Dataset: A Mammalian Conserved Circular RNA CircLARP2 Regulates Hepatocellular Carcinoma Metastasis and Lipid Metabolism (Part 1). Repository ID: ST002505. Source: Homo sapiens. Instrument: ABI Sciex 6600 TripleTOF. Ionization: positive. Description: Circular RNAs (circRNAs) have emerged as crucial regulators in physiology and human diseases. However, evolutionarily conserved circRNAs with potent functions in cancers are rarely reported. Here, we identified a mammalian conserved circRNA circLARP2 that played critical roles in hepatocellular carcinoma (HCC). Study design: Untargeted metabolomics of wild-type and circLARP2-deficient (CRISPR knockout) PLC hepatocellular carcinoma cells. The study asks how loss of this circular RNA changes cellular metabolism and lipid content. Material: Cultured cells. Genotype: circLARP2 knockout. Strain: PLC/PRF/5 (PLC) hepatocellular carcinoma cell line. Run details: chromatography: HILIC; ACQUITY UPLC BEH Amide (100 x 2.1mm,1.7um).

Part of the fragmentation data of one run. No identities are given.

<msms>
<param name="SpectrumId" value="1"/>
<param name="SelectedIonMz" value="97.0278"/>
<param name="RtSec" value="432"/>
<mzs>41.039 41.045 67.018 70.066</mzs>
<intensities>100 33 67 33</intensities>
</msms>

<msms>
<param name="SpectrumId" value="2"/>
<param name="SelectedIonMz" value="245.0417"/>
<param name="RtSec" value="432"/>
<mzs>69.033 70.064 97.028</mzs>
<intensities>6 46 100</intensities>
</msms>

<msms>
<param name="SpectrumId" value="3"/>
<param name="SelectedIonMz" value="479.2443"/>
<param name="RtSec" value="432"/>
<mzs>60.047 70.061 104.055 115.082 126.055 144.066 148.060 175.111 186.070 204.096 214.173 232.128 232.145 234.145 241.109 258.146 259.143 276.167 276.193 315.179 316.172 359.200 461.218 479.245</mzs>
<intensities>13 4 9 4 9 4 4 4 4 4 4 4 4 4 4 4 13 100 9 9 4 4 4 93</intensities>
</msms>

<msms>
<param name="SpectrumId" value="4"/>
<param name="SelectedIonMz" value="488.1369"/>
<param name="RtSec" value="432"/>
<mzs>129.096 147.111 244.151 244.173 266.077 268.029 373.190 444.260 471.091 471.118 471.142</mzs>
<intensities>33 33 100 67 33 67 33 33 33 100 100</intensities>
</msms>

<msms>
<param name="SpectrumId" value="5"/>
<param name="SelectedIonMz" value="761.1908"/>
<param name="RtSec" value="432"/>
<mzs>86.100 235.016 284.913 298.054 298.071 364.063 370.102 409.073 427.093 473.124 473.145 527.102 527.128 527.138 527.157 529.143 588.170 602.140 602.226 612.150 632.138 632.198 652.258 686.123 686.186 686.201 717.218 743.144 743.186 761.195</mzs>
<intensities>6 11 6 23 11 6 11 6 17 28 23 11 17 6 11 6 6 47 6 6 23 11 6 6 11 6 6 6 6 100</intensities>
</msms>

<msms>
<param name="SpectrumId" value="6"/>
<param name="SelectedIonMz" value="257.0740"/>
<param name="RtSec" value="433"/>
<mzs>70.060 110.063 110.073</mzs>
<intensities>50 50 100</intensities>
</msms>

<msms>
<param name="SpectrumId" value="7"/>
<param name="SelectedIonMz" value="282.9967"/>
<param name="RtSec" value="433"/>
<mzs>45.033 84.079 85.079 134.062</mzs>
<intensities>100 100 100 100</intensities>
</msms>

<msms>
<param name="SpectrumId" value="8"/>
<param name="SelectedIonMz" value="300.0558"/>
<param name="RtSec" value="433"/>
<mzs>84.075 85.038 92.013 94.010 112.031 122.067 124.028 130.054 131.044 133.078 177.029 179.026</mzs>
<intensities>50 50 50 50 50 50 100 100 100 50 100 100</intensities>
</msms>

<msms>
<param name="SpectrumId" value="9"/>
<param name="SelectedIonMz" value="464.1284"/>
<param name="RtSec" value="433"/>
<mzs>198.029 204.076 289.076 289.098 305.178 306.170 317.065 335.084 349.132 367.107 431.083 446.095 446.121 446.252</mzs>
<intensities>11 11 23 11 11 11 100 45 11 11 11 11 34 11</intensities>
</msms>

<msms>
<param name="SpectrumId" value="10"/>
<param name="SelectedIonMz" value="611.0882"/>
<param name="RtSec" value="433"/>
<mzs>70.063 112.051 201.088 221.078 226.064 226.089 288.035 306.047 356.082 367.013 367.050 367.096 385.997 386.024 389.006 452.020 455.136 481.995 482.032 496.197 500.039 567.324 593.060 593.098 594.207 609.350</mzs>
<intensities>10 46 5 5 10 21 15 40 15 5 5 5 5 15 5 5 5 5 21 5 100 5 10 10 10 5</intensities>
</msms>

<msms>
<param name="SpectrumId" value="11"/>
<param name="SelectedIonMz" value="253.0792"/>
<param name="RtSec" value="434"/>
<mzs>70.070 84.075 86.095 87.077 96.085 123.045 150.093 156.027 166.990 167.998 175.113</mzs>
<intensities>100 50 50 50 50 50 50 50 50 100 50</intensities>
</msms>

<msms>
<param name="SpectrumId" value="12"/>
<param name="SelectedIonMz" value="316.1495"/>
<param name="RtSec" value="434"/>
<mzs>46.066 70.063 84.077 104.111 141.108</mzs>
<intensities>50 100 50 50 50</intensities>
</msms>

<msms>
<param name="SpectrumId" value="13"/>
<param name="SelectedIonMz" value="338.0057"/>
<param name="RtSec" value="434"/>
<mzs>57.072 69.068 79.050 83.083 93.069 95.082 97.030 97.100 107.085 108.058 111.079 123.114 126.067 149.127 321.049</mzs>
<intensities>33 33 33 33 33 67 33 100 33 67 33 33 100 33 33</intensities>
</msms>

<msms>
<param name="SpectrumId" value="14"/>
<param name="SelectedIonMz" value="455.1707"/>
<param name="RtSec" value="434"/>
<mzs>110.069 123.055 136.064 143.029 157.134 243.090 243.105 323.154 340.109 342.076 358.117 358.135 437.171</mzs>
<intensities>50 100 50 50 50 100 100 50 50 50 100 100 50</intensities>
</msms>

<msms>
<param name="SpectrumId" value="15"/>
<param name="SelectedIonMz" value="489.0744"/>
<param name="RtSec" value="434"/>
<mzs>97.028 129.102 130.102 212.999 213.023 226.106 227.120 245.145</mzs>
<intensities>100 38 13 13 25 13 13 13</intensities>
</msms>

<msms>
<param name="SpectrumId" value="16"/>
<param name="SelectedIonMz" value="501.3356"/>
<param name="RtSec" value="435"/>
<mzs>70.065 110.067 123.055 127.086 129.099 136.056 137.056 169.123 235.111 242.149 327.232 337.231 349.080 355.240 366.149 373.250 383.167 384.161 386.182 483.299 501.329</mzs>
<intensities>50 25 25 25 50 25 25 25 25 25 25 50 25 50 25 25 25 50 25 25 100</intensities>
</msms>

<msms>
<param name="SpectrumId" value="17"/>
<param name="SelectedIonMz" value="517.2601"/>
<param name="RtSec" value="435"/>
<mzs>84.075 86.097 120.079 129.096 157.096 185.086 200.125 200.141 228.125 245.103 256.118 256.130 262.124 262.140 262.160 314.164 333.176 333.189 404.225 501.323</mzs>
<intensities>33 67 33 67 33 33 33 33 33 33 67 67 67 100 33 33 67 33 67 33</intensities>
</msms>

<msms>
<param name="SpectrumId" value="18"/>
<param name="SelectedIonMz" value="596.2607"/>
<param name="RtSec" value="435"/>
<mzs>340.182 476.048 476.085 578.089 578.126 578.271 579.221 579.343 596.258</mzs>
<intensities>11 22 22 11 11 11 22 11 100</intensities>
</msms>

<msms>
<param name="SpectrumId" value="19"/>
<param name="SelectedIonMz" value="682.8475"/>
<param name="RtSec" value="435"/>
<mzs>70.062 136.059 354.184 418.190 495.209 531.117 592.301 610.284 610.312 611.305 673.863 677.684</mzs>
<intensities>50 50 50 50 50 50 50 50 50 50 50 100</intensities>
</msms>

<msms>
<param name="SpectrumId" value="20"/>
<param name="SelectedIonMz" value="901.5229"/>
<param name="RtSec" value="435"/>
<mzs>898.753 901.515</mzs>
<intensities>20 100</intensities>
</msms>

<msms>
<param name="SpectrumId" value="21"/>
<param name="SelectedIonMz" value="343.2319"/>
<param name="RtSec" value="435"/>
<mzs>70.060 72.078 123.049 123.061 136.061 150.099 200.927 200.949 211.120 246.147 263.142</mzs>
<intensities>5 100 5 10 5 5 5 5 5 5 5</intensities>
</msms>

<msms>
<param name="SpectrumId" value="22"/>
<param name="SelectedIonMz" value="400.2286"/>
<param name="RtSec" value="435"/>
<mzs>70.061 74.022 97.024 97.035 98.034 102.058 110.064 129.099 136.058 136.069 137.054 137.061 156.074 156.085 158.080 175.111 188.090 197.129 208.107 250.087 250.103 251.092 254.141 268.128 284.117 323.165 355.094 365.188 366.163 382.227 383.189</mzs>
<intensities>43 14 14 14 14 43 43 14 43 81 29 29 79 29 14 29 14 14 14 29 14 100 14 14 14 14 14 14 14 29 14</intensities>
</msms>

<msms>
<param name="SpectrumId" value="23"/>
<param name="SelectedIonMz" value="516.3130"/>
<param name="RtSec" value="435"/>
<mzs>84.079 127.090 129.097 355.113</mzs>
<intensities>50 100 50 50</intensities>
</msms>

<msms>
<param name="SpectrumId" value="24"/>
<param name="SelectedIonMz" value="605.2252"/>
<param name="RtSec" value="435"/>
<mzs>402.185 459.154 527.161 543.216 605.230</mzs>
<intensities>8 8 8 8 100</intensities>
</msms>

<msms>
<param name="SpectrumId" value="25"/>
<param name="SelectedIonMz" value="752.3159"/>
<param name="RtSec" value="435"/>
<mzs>597.298 664.130</mzs>
<intensities>100 100</intensities>
</msms>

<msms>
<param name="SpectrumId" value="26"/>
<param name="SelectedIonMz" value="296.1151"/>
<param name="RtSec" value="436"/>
<mzs>56.047 74.025 84.043 102.053 102.061 110.067 121.044 122.053 163.048</mzs>
<intensities>30 30 15 100 15 15 15 15 15</intensities>
</msms>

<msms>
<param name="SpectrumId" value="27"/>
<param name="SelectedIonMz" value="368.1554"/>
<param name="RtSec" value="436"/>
<mzs>70.065 97.027 110.066 124.078 156.079 167.998 169.003 171.997 185.080 203.044 235.103 235.118 253.130 278.060</mzs>
<intensities>20 20 40 20 100 40 40 20 20 20 20 60 40 20</intensities>
</msms>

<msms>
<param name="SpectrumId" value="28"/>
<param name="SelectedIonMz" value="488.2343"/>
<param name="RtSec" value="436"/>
<mzs>70.063 84.078 110.067 129.109 184.149 186.122 226.107 228.112 244.116 244.134 285.108 318.170 337.141 338.212 355.155 391.169 453.247 471.268</mzs>
<intensities>8 8 8 100 8 23 15 8 15 23 8 8 15 8 15 8 8 8</intensities>
</msms>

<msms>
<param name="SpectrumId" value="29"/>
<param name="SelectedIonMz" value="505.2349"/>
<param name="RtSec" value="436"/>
<mzs>220.100 269.128 286.138 286.153 286.172 338.140 373.177 391.180 416.215 452.188 461.212 487.199 487.246 488.186 488.211</mzs>
<intensities>25 25 25 25 25 25 25 50 50 25 25 25 25 50 100</intensities>
</msms>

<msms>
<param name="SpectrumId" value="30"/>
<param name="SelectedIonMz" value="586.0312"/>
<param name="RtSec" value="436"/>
<mzs>70.068 84.075 142.953 222.908 222.915 222.929 238.958 238.978 250.080 250.098 250.114 256.976 256.992 300.919 318.950 336.924 336.947 354.959 392.039 414.940 414.972 432.968 471.997 472.015 472.046 567.981 568.014 568.038 568.058 586.039</mzs>
<intensities>14 14 29 29 29 14 14 29 14 29 14 29 14 14 57 14 57 14 14 14 14 29 100 81 14 14 57 29 29 29</intensities>
</msms>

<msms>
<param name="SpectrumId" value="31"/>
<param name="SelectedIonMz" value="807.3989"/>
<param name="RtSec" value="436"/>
<mzs>136.058 136.079 232.072 232.089 232.109 250.094 348.070 359.139 428.012 428.044 444.082 449.220 449.253 524.055 524.084 542.031 542.061 556.960 557.242 557.271 585.995 586.036 587.036 670.315 697.344 804.842 807.396</mzs>
<intensities>11 3 3 6 6 3 3 3 8 36 3 3 3 34 14 6 11 3 9 11 3 3 3 3 3 3 100</intensities>
</msms>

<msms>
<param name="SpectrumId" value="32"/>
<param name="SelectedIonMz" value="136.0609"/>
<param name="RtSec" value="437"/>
<mzs>77.040 78.035 80.048 119.040 136.059</mzs>
<intensities>25 25 25 100 75</intensities>
</msms>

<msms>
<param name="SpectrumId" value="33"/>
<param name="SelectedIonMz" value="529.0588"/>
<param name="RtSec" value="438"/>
<mzs>97.028 123.059 129.101 130.073 147.101 147.113 193.046 219.085 276.165 389.242 415.023 520.317</mzs>
<intensities>100 52 7 7 7 13 7 7 13 7 7 7</intensities>
</msms>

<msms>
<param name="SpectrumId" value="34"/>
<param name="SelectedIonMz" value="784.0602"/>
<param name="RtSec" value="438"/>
<mzs>314.984 450.000 450.021 546.030 546.069 564.052 686.098 686.120</mzs>
<intensities>8 8 11 11 15 100 19 8</intensities>
</msms>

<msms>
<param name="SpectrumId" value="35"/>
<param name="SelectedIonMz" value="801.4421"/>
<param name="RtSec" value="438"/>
<mzs>555.302 560.254 783.435 784.442 792.416 798.893 798.937 798.960 801.449</mzs>
<intensities>1 1 1 3 1 1 3 1 100</intensities>
</msms>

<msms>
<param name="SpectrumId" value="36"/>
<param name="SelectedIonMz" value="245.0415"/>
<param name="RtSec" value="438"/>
<mzs>41.038 69.033 70.067 97.028</mzs>
<intensities>5 7 22 100</intensities>
</msms>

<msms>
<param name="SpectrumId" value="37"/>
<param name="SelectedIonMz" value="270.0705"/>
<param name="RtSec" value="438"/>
<mzs>57.065 70.066 71.082 110.072 156.021</mzs>
<intensities>50 100 50 50 50</intensities>
</msms>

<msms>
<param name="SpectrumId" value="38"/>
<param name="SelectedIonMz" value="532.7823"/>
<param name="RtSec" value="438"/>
<mzs>150.054</mzs>
<intensities>100</intensities>
</msms>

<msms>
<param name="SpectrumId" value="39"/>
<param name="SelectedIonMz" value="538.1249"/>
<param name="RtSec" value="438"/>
<mzs>130.044 177.018 204.088 283.054 306.075 308.089 409.050 409.067 409.107 463.085</mzs>
<intensities>100 100 100 100 100 100 100 100 100 100</intensities>
</msms>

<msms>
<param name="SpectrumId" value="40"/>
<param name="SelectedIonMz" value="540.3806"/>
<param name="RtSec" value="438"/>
<mzs>130.049 136.053 177.024 203.112 232.083 232.107 306.050 328.109 341.175 355.073 411.145 426.072</mzs>
<intensities>33 33 33 33 100 67 33 100 33 67 33 33</intensities>
</msms>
